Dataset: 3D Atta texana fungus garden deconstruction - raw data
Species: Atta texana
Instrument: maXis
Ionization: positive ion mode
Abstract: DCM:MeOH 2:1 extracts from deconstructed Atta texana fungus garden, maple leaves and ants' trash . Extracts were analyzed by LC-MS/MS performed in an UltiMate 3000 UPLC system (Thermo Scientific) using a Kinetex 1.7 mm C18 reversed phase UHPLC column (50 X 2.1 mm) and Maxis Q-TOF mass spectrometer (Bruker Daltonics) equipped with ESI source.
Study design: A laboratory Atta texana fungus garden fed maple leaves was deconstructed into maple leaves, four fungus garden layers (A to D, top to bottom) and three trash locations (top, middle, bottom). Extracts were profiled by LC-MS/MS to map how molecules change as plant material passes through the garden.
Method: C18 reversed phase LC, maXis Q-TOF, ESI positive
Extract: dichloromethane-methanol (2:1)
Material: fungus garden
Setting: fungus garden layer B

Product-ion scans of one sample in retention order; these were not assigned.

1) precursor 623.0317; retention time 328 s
ProductMz	abundance
269.9362	41
287.9464	47
289.9427	58
290.9269	50
291.9372	37
329.9576	37
331.9512	115
351.9603	98
353.9569	49
393.9702	252
395.9673	38
413.9778	138
415.9712	152
455.9862	195
457.9844	55
475.9928	224
477.9896	419
478.9878	49
540.0068	999
541.0093	125
558.0176	328
559.0209	50
623.0325	994

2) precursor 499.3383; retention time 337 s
ProductMz	abundance
109.0983	112
113.0575	75
121.1016	80
123.1161	111
133.0639	70
135.1124	78
170.1088	101
173.0946	120
177.1219	71
185.0937	81
191.0689	86
197.1360	67
201.1597	118
205.1969	77
207.1729	74
219.1090	78
223.1452	76
232.0998	81
233.1487	119
235.1303	73
276.1278	73
423.2756	73
427.3177	73
455.3103	104
463.2880	65
497.2798	75
497.3282	137
499.3356	999

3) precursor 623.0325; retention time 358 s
ProductMz	abundance
247.9296	37
267.9411	34
269.9356	39
287.9468	52
289.9412	69
290.9265	56
309.9498	38
329.9576	34
331.9521	135
333.9483	47
351.9586	90
353.9543	48
373.9622	52
391.9746	40
393.9688	239
395.9665	50
413.9761	170
415.9716	166
455.9862	192
457.9810	71
475.9931	249
477.9891	411
478.9842	46
540.0054	999
541.0085	115
558.0156	336
559.0176	41
623.0316	959

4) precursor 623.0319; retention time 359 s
ProductMz	abundance
245.9347	36
269.9361	40
287.9442	47
289.9404	49
290.9261	46
329.9577	41
331.9522	121
351.9584	69
353.9545	41
373.9616	50
393.9698	236
395.9669	38
413.9752	143
415.9712	141
455.9861	207
457.9826	76
475.9919	225
477.9896	368
478.9888	49
540.0056	999
541.0078	129
558.0171	331
559.0200	42
623.0312	991

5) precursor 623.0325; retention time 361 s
ProductMz	abundance
125.9887	36
269.9347	44
287.9461	45
289.9432	48
290.9254	49
291.9369	36
329.9589	45
331.9531	129
333.9480	44
351.9582	77
352.9455	36
353.9552	59
373.9630	58
393.9695	241
395.9659	39
413.9752	143
415.9719	136
416.9560	37
455.9872	217
457.9827	80
475.9936	264
477.9887	379
478.9886	42
540.0057	999
541.0103	107
558.0162	360
559.0219	43
623.0324	985

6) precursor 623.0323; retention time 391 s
ProductMz	abundance
125.9891	36
247.9324	34
269.9343	45
287.9423	35
289.9433	70
290.9251	48
291.9393	36
309.9508	35
311.9461	34
329.9565	41
331.9520	132
333.9498	40
351.9602	97
353.9522	54
373.9656	35
393.9690	229
413.9764	153
415.9718	171
455.9870	207
457.9835	71
475.9935	204
477.9887	421
478.9889	47
540.0054	999
541.0068	128
558.0165	294
559.0175	36
623.0318	916

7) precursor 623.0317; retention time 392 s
ProductMz	abundance
269.9357	53
287.9460	47
289.9402	95
290.9255	44
291.9365	36
311.9458	38
329.9573	36
331.9532	127
349.9616	50
351.9587	93
353.9518	44
373.9648	46
393.9685	243
395.9641	41
413.9748	145
415.9715	138
455.9863	185
457.9836	64
475.9935	211
477.9876	395
478.9864	38
540.0048	999
541.0078	113
558.0167	300
623.0306	942

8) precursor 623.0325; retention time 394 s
ProductMz	abundance
269.9356	33
287.9449	34
289.9417	56
290.9250	40
291.9355	34
331.9527	119
333.9465	32
349.9640	32
351.9588	70
353.9534	57
373.9634	34
393.9690	234
395.9650	43
411.9807	38
413.9760	136
415.9728	115
455.9867	206
457.9825	61
475.9928	207
477.9884	399
478.9873	44
540.0057	999
541.0069	106
558.0168	346
623.0322	853

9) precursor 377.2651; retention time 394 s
ProductMz	abundance
121.0969	60
142.0744	94
151.1563	63
159.1134	81
181.0971	69
182.1048	92
183.1115	93
195.1168	251
196.1212	139
197.1332	89
209.1321	303
210.1465	114
211.1461	344
220.1181	60
221.1442	96
223.1453	279
234.1351	110
235.1449	683
236.1553	139
237.1536	80
249.1621	527
250.1712	350
251.1745	265
252.1793	107
262.1665	58
263.1790	75
375.3010	355
377.2656	999

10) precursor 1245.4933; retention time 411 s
ProductMz	abundance
545.2141	24
605.2396	129
606.2356	52
609.2697	24
623.2493	999
624.2515	402
625.2546	97
626.2543	34
645.2376	20

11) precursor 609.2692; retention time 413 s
ProductMz	abundance
131.0870	112
136.0802	113
206.1170	146
294.1935	102
447.3334	103
467.3701	228
476.2161	132
503.2401	113
506.1883	229
507.2056	276
508.2036	202
519.2441	194
521.2177	129
524.2300	113
530.2527	125
531.2397	249
532.2565	191
547.2333	258
549.2560	112
550.2593	177
561.2233	111
565.2462	169
566.2423	110
579.2187	200
591.2534	341
607.2476	308
607.5012	114
609.2644	999

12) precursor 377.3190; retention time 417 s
ProductMz	abundance
96.0355	61
142.0784	78
147.1134	64
157.0996	999
158.1022	108
159.1132	492
161.1315	129
169.0984	141
171.1143	126
172.1230	65
175.1483	75
185.1267	170
196.0894	84
197.1309	150
209.1254	61
211.1472	94
213.1582	74
225.1288	67
225.1583	142
237.1614	178
249.1633	90
250.1748	105
251.1767	319
252.1779	101
253.1968	188
265.1921	62
277.1934	91
375.3111	152

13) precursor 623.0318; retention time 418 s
ProductMz	abundance
287.9454	66
289.9408	61
290.9278	47
329.9536	51
331.9514	115
351.9587	91
353.9553	46
391.9738	46
393.9697	232
395.9669	47
413.9761	177
415.9735	145
455.9856	202
457.9828	72
475.9942	236
477.9883	396
478.9889	47
501.2264	44
540.0062	999
541.0094	115
547.2335	100
558.0158	307
559.0173	49
575.2263	78
589.2427	72
607.2558	189
608.2578	62
623.0330	872

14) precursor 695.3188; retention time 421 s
ProductMz	abundance
135.1113	20
141.1262	20
184.0742	24
244.1648	20
575.2645	103
576.2707	21
602.2748	24
634.3030	39
635.2867	999
636.2900	437
637.2950	109

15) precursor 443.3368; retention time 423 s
ProductMz	abundance
95.0835	93
105.0665	46
107.0805	67
109.0953	65
119.0821	55
123.1108	43
135.1213	71
145.0966	65
147.1166	95
149.0128	43
149.1297	81
159.1153	63
162.1240	44
163.1460	81
169.0928	55
175.1097	87
181.1573	44
183.1132	49
189.1290	57
189.1578	51
201.1589	51
227.1803	88
259.2137	61
269.1860	47
320.2672	46
426.3300	49
441.3574	43
443.3328	999

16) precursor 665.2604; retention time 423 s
ProductMz	abundance
139.0714	93
147.0432	62
151.1515	56
162.0930	56
173.1247	65
191.1783	58
203.1758	125
211.0887	358
219.1015	56
225.1601	85
229.1554	84
235.1370	59
273.0705	59
285.1837	59
321.1230	54
369.0948	69
371.1884	63
446.2475	53
475.3208	93
558.0173	93
589.2375	94
607.2567	84
622.0302	999
623.0297	108
649.2485	118
649.3026	54
663.4301	313
663.4721	315

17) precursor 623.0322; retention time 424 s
ProductMz	abundance
125.9894	39
287.9468	49
289.9428	82
290.9267	42
292.9236	38
311.9468	41
329.9577	42
331.9536	125
333.9481	51
351.9586	101
352.9437	40
353.9538	48
373.9626	61
391.9752	46
393.9692	262
395.9643	39
413.9759	169
415.9719	156
455.9866	239
457.9814	71
475.9931	277
477.9889	426
478.9857	54
540.0054	999
541.0106	135
558.0161	364
559.0222	45
623.0319	865

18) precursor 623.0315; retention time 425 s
ProductMz	abundance
269.9342	56
274.9311	37
287.9458	52
289.9419	78
290.9254	47
291.9378	45
311.9465	44
329.9581	39
331.9519	145
333.9469	49
351.9579	75
353.9532	56
373.9608	54
393.9693	279
395.9682	42
413.9757	161
415.9725	152
455.9875	202
457.9809	83
475.9925	263
476.9940	40
477.9878	419
478.9883	36
540.0048	999
541.0092	123
558.0168	333
559.0178	38
623.0309	922

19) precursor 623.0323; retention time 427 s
ProductMz	abundance
269.9361	37
287.9461	37
289.9417	62
331.9529	111
333.9483	45
351.9572	94
353.9561	36
373.9654	45
393.9699	213
395.9672	47
413.9752	123
415.9702	160
455.9868	189
457.9812	54
475.9939	188
477.9885	348
540.0049	989
541.0089	94
558.0165	297
623.0312	999

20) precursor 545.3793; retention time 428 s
ProductMz	abundance
109.1019	54
123.0825	48
135.0796	47
137.0930	44
137.1310	54
151.1091	42
161.0837	42
161.1273	101
173.1279	60
179.1130	42
187.1108	42
197.1311	50
201.1197	54
227.1406	44
228.9949	51
233.1520	64
280.0277	43
329.2797	44
347.2556	53
363.2764	51
375.1701	68
379.2584	55
468.3062	45
488.2751	56
489.3028	42
512.3568	47
543.3367	130
545.3823	999

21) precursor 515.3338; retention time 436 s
ProductMz	abundance
105.0689	56
108.0861	30
133.1003	62
135.1111	32
147.1183	40
151.1472	37
158.1002	43
163.1460	33
165.1721	32
169.0943	38
173.1287	36
177.1678	31
189.1577	69
193.1009	33
199.0730	31
203.1790	41
213.1295	38
247.1793	33
256.2599	31
259.1304	34
313.2585	40
435.3234	31
437.3540	30
453.3292	34
463.3152	30
512.3011	31
512.3439	48
515.3330	999

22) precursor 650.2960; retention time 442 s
ProductMz	abundance
133.0958	30
135.1154	21
187.0933	22
201.1685	21
265.1716	23
301.2169	21
425.2811	25
460.2225	42
461.2290	102
473.2352	28
487.2533	45
547.2698	28
575.2623	57
590.2764	996
591.2791	381
592.2784	102
593.2687	29
607.2491	21
618.2711	32
621.2608	22
622.3002	22
631.4544	21
634.2754	28
635.2864	191
636.2985	36
647.4286	21
647.4700	36
650.2960	999

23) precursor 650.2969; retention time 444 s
ProductMz	abundance
119.0828	115
125.0979	113
161.1266	85
179.1425	104
191.1044	123
191.1741	92
195.0962	110
197.0752	111
203.0629	88
253.1953	112
427.3028	89
447.2347	83
477.3421	93
561.2131	204
575.2628	131
576.2707	101
590.2776	135
591.2803	171
593.2742	164
621.2404	140
631.4562	86
633.4766	107
634.2770	160
635.2840	999
647.4341	183
647.4977	91
648.4587	112
650.3009	290

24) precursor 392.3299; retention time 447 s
ProductMz	abundance
121.0996	22
135.1129	29
144.0794	38
157.0946	82
161.1295	45
172.1100	242
173.1169	66
174.1260	94
175.1288	29
185.1334	21
186.1257	21
187.1441	41
193.0964	35
195.1132	33
197.1315	24
209.1282	45
211.1445	25
222.1389	20
235.1469	26
242.1894	21
249.1635	83
250.1656	35
251.1747	38
252.1756	25
267.2041	30
375.3072	75
377.3069	28
392.3302	999

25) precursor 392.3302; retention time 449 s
ProductMz	abundance
120.0839	40
126.0528	33
136.1118	54
143.0835	24
149.0204	41
149.1301	32
155.0888	40
172.1102	344
174.1239	61
175.1380	29
184.1085	25
197.1299	32
199.1454	27
209.1252	30
215.1756	30
221.1265	29
223.1452	32
224.1159	22
229.1140	28
234.1410	44
235.1501	56
249.1567	48
252.1721	63
267.1964	55
268.2063	53
375.3004	37
377.3061	24
392.3297	999

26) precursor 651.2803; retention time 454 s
ProductMz	abundance
460.2267	13
461.2279	11
462.2334	7
473.2400	5
487.2467	7
505.2206	9
515.2434	7
533.2545	34
534.2613	8
547.2784	8
563.2238	5
575.2703	12
591.2592	116
592.2658	38
593.2756	174
594.2775	81
595.2798	22
619.2573	8
623.2431	7
623.2849	8
635.2868	21
651.2813	999

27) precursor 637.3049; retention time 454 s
ProductMz	abundance
133.0993	142
147.1154	75
149.1301	74
150.0592	87
295.1146	79
337.0220	451
393.0812	355
436.1927	77
468.2162	82
480.2431	107
493.2584	200
496.2097	85
519.2452	125
525.1805	323
526.1837	211
537.2560	115
547.2307	131
551.2676	213
552.2726	999
553.2772	281
561.2432	162
575.2660	207
579.2548	145
581.2424	659
582.2462	140
607.2482	179
635.2840	592
637.3063	246

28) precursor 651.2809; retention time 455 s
ProductMz	abundance
447.2237	10
459.2203	10
460.2238	11
461.2347	14
462.2340	5
473.2291	7
492.2520	5
505.2361	7
515.2445	7
533.2552	41
534.2563	15
575.2650	9
591.2594	127
592.2629	38
593.2756	258
594.2796	92
595.2825	18
619.2541	9
622.2406	6
623.2598	7
635.2883	14
649.2623	5
651.2808	999

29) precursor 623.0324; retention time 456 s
ProductMz	abundance
269.9318	40
287.9474	55
289.9416	48
290.9245	48
291.9363	40
329.9575	36
331.9528	108
333.9453	42
351.9585	63
353.9569	45
373.9599	48
393.9691	232
395.9659	40
413.9765	152
415.9730	129
455.9886	179
457.9825	68
475.9941	232
477.9889	396
478.9894	49
536.2407	107
537.2405	40
540.0067	869
541.0063	115
558.0179	309
559.0247	37
623.0327	999

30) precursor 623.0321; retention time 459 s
ProductMz	abundance
269.9368	38
289.9398	56
291.9392	36
331.9516	92
351.9590	76
353.9527	59
373.9640	38
391.9736	36
393.9694	207
395.9627	48
413.9741	152
415.9715	123
455.9856	198
457.9806	59
475.9917	252
477.9892	370
478.9765	38
540.0047	999
541.0068	109
558.0150	314
561.2520	37
621.2706	56
623.0321	997

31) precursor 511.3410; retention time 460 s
ProductMz	abundance
109.0984	117
121.0980	65
123.1147	79
135.1130	101
137.1292	71
149.0575	516
149.0916	48
149.1298	73
150.0594	63
177.1263	46
189.0872	165
201.1251	73
203.1055	45
205.1930	999
206.1952	63
215.1042	87
227.1051	68
229.1215	56
231.0988	57
231.1333	43
255.1390	48
269.1526	78
287.2328	90
451.3168	296
452.3194	122
453.3283	66
467.3452	52
511.3344	51

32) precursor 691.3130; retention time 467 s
ProductMz	abundance
184.0731	9
185.1273	9
460.2232	21
461.2254	26
462.2386	12
473.2289	13
476.2522	8
487.2423	10
492.2500	8
493.2549	9
503.2540	9
505.2180	12
533.2534	44
534.2547	11
575.2657	21
592.2654	38
593.2751	156
594.2797	54
595.2823	13
629.2714	15
630.2739	10
631.2897	143
632.2966	52
633.3120	12
663.3080	11
689.2971	22
689.4794	10
691.3123	999

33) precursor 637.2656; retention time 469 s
ProductMz	abundance
147.1182	35
217.1901	27
226.1095	25
449.2268	27
460.2149	44
477.1869	25
477.2414	60
478.2218	28
481.2409	28
491.2110	105
492.2032	34
502.2320	52
503.2344	32
504.2477	27
505.2288	45
506.2635	44
533.2545	44
535.2338	31
550.2596	131
551.2623	126
565.2697	28
575.2636	245
576.2653	73
577.2343	43
578.2444	39
593.2722	67
635.2832	999
635.4579	86

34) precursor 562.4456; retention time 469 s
ProductMz	abundance
405.2086	29
420.2296	249
421.2346	65
452.2168	269
453.2165	51
461.2318	57
463.1777	52
475.2481	101
477.1912	56
477.2584	127
478.2364	44
488.2177	51
491.2390	28
492.2154	266
493.2589	248
494.2575	33
503.2418	999
504.2491	227
505.2249	87
519.2382	48
519.3406	132
520.3441	38
521.2531	759
522.2576	111
537.2482	424
538.2492	64
547.2327	60
550.2147	29

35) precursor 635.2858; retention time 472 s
ProductMz	abundance
119.0884	26
128.0620	29
151.0692	43
166.0542	27
179.1428	30
181.1228	39
203.1418	26
296.0840	31
367.2533	35
459.2213	30
460.2224	54
463.2394	26
476.2196	31
492.2599	32
505.2159	27
550.2567	122
551.2556	47
563.2319	38
575.2646	205
576.2798	31
577.2690	35
595.2593	27
603.2724	31
632.4293	25
633.2626	35
633.4555	49
633.5056	34
635.2853	999

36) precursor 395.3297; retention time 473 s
ProductMz	abundance
129.0664	188
133.0977	228
145.0981	284
155.0821	239
157.0969	602
159.1140	359
169.0991	197
171.1148	401
173.1308	237
183.1151	518
185.1286	624
197.1310	577
198.1415	202
199.1481	633
200.1441	200
209.1270	339
211.1448	999
212.1503	360
213.1613	454
223.1471	487
225.1612	635
237.1601	266
239.1775	298
250.1673	305
251.1770	509
253.1904	290
293.2270	444
377.3121	323

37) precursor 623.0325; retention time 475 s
ProductMz	abundance
204.9698	34
287.9464	42
289.9413	45
291.9363	51
329.9547	49
331.9513	113
351.9572	69
352.9429	40
353.9536	50
373.9626	54
393.9679	178
395.9683	42
413.9747	144
415.9717	158
416.9607	39
455.9867	191
457.9843	83
475.9932	193
477.9883	411
478.9899	38
540.0059	999
541.0107	93
558.0161	354
559.0187	42
561.2498	54
562.2545	52
621.2680	100
623.0326	882

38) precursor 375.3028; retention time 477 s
ProductMz	abundance
157.0985	241
181.1015	85
182.1029	114
183.1139	105
193.0988	94
195.1150	299
196.1171	73
197.1290	163
207.1160	119
208.1248	171
209.1299	431
210.1345	171
211.1455	213
220.1224	71
221.1289	136
222.1387	82
223.1450	381
224.1488	60
234.1417	128
235.1455	651
236.1527	111
248.1496	63
249.1612	946
250.1696	898
251.1763	414
252.1803	105
305.2254	68
375.3036	999

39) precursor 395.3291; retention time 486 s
ProductMz	abundance
109.0985	198
143.0831	221
155.0832	169
157.0975	478
159.1156	304
169.0989	203
171.1147	244
183.1150	354
185.1297	367
195.1143	192
197.1292	406
199.1460	620
209.1306	259
211.1453	999
212.1500	187
213.1613	384
223.1448	372
225.1598	431
229.1555	155
237.1605	265
251.1765	715
252.1835	191
253.1928	513
269.1856	204
293.2245	182
307.2427	186
377.3178	279
395.3280	220

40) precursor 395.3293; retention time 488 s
ProductMz	abundance
109.0988	224
143.0827	198
145.0982	210
155.0833	178
157.0991	552
159.1138	344
169.0988	278
171.1143	346
183.1148	322
185.1300	389
195.1138	189
196.1215	200
197.1292	445
199.1452	575
209.1291	326
211.1458	999
212.1488	179
213.1618	459
223.1454	409
225.1613	368
237.1615	262
251.1765	721
252.1829	219
253.1926	480
269.1892	178
293.2251	247
377.3171	263
395.3292	213

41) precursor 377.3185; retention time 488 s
ProductMz	abundance
95.0834	35
107.0834	57
121.0968	30
129.0667	26
135.1141	34
142.0743	78
143.0807	27
149.1290	111
155.0837	34
157.0984	999
158.1022	117
159.1141	562
160.1182	54
171.1143	93
173.1295	28
183.1136	52
197.1303	79
209.1302	25
211.1448	52
223.1444	30
237.1607	37
249.1601	26
250.1692	28
251.1761	56
252.1835	55
253.1921	59
375.3017	50
377.3180	509

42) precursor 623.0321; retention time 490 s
ProductMz	abundance
287.9456	47
289.9421	62
290.9236	40
329.9590	38
331.9522	102
351.9594	72
353.9564	40
393.9703	200
411.9790	36
413.9756	120
415.9710	134
455.9868	156
457.9808	55
475.9938	233
477.9888	350
478.9905	33
540.0055	912
541.0085	117
558.0165	267
623.0324	999

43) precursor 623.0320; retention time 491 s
ProductMz	abundance
269.9365	47
287.9462	69
289.9426	81
290.9267	44
291.9377	62
329.9590	37
331.9533	107
333.9486	41
349.9639	37
351.9572	78
353.9576	41
373.9629	50
391.9757	39
393.9693	177
395.9634	47
413.9765	128
415.9714	140
433.9824	34
455.9857	186
457.9821	59
475.9939	259
477.9892	394
478.9921	48
540.0059	999
541.0071	127
558.0184	371
559.0091	37
623.0323	961

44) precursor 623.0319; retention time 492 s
ProductMz	abundance
204.9730	34
247.9317	34
267.9414	35
269.9355	42
287.9458	55
288.9286	34
289.9413	52
290.9276	41
331.9520	83
333.9458	41
349.9648	34
351.9581	91
353.9520	45
393.9691	228
395.9626	42
413.9757	139
415.9725	139
455.9861	193
457.9848	67
475.9938	184
477.9884	334
478.9871	47
540.0058	893
541.0081	105
558.0161	313
559.0129	39
623.0316	999

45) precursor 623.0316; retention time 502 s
ProductMz	abundance
287.9448	46
289.9409	59
291.9366	51
309.9489	36
331.9521	113
333.9487	36
351.9573	84
353.9522	43
373.9638	42
393.9686	221
395.9646	44
411.9804	35
413.9754	154
415.9708	139
455.9859	135
457.9857	53
475.9936	224
477.9886	345
478.9847	43
540.0057	973
541.0106	110
558.0161	276
559.0186	42
561.2881	344
562.2886	123
593.2735	36
621.3062	999
623.0317	979

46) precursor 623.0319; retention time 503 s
ProductMz	abundance
269.9322	45
287.9450	47
289.9450	57
291.9364	46
309.9518	39
331.9531	126
351.9588	95
353.9585	53
373.9637	41
393.9704	214
395.9654	37
413.9769	144
415.9733	143
455.9863	183
457.9834	54
475.9936	203
477.9890	378
478.9904	59
540.0049	979
541.0090	97
558.0173	294
559.0191	44
561.2866	50
621.3057	136
623.0316	999

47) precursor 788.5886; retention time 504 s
ProductMz	abundance
108.0791	47
109.0944	56
126.0896	58
131.0833	56
138.0899	223
145.0989	66
156.0970	52
184.0705	999
185.0747	71
257.2260	86
261.2185	50
273.2171	61
274.2244	78
274.2524	77
275.2336	87
278.2462	67
282.2781	53
290.2453	142
291.2255	72
292.2332	44
292.2629	71
300.2854	129
308.2559	74
464.3718	58
533.2546	93
574.5107	48
590.5173	46
593.2716	115

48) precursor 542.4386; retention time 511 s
ProductMz	abundance
95.0497	30
97.0607	70
98.0579	29
99.0434	27
112.0745	49
113.0569	32
122.0571	27
123.0397	62
128.0685	127
140.0681	742
141.0513	143
141.0726	71
158.0779	999
159.0831	62
176.0885	503
506.4213	61
507.4275	23
524.4272	397
525.4310	144
542.4409	581

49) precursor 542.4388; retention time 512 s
ProductMz	abundance
95.0469	84
97.0605	71
97.0991	41
98.0585	26
109.0986	23
112.0725	59
113.0554	52
121.0961	24
123.0409	61
128.0672	158
133.1007	23
140.0680	935
141.0527	141
145.0977	22
149.1277	29
158.0784	999
159.0810	78
168.0592	24
176.0897	523
177.0900	54
186.0782	22
249.1768	22
421.3401	28
506.4158	72
507.4184	30
524.4298	354
525.4330	84
542.4393	480

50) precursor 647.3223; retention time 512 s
ProductMz	abundance
119.0838	13
459.2181	80
460.2213	54
461.2349	36
462.2350	14
488.2596	18
492.2440	28
505.2255	22
517.2537	19
519.2354	36
520.2456	19
532.2474	30
533.2538	252
534.2571	88
535.2575	14
560.2374	17
575.2617	13
577.2549	16
587.2987	137
588.3038	51
589.3101	13
592.2684	315
593.2739	257
594.2770	96
595.2831	19
615.2845	13
645.4966	34
647.3205	999

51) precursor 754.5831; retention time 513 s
ProductMz	abundance
121.0984	104
123.1154	96
135.1134	97
145.0984	204
149.1290	95
159.1154	124
163.1460	130
177.1288	88
183.0955	89
184.0727	999
193.1931	72
199.1434	70
201.1693	101
215.1399	67
229.1212	71
229.1590	92
257.2245	69
274.2508	163
275.2326	238
276.2721	91
292.2604	68
299.2035	67
360.1424	72
411.3560	68
437.3349	67
457.3379	86
556.5101	73
739.5173	78
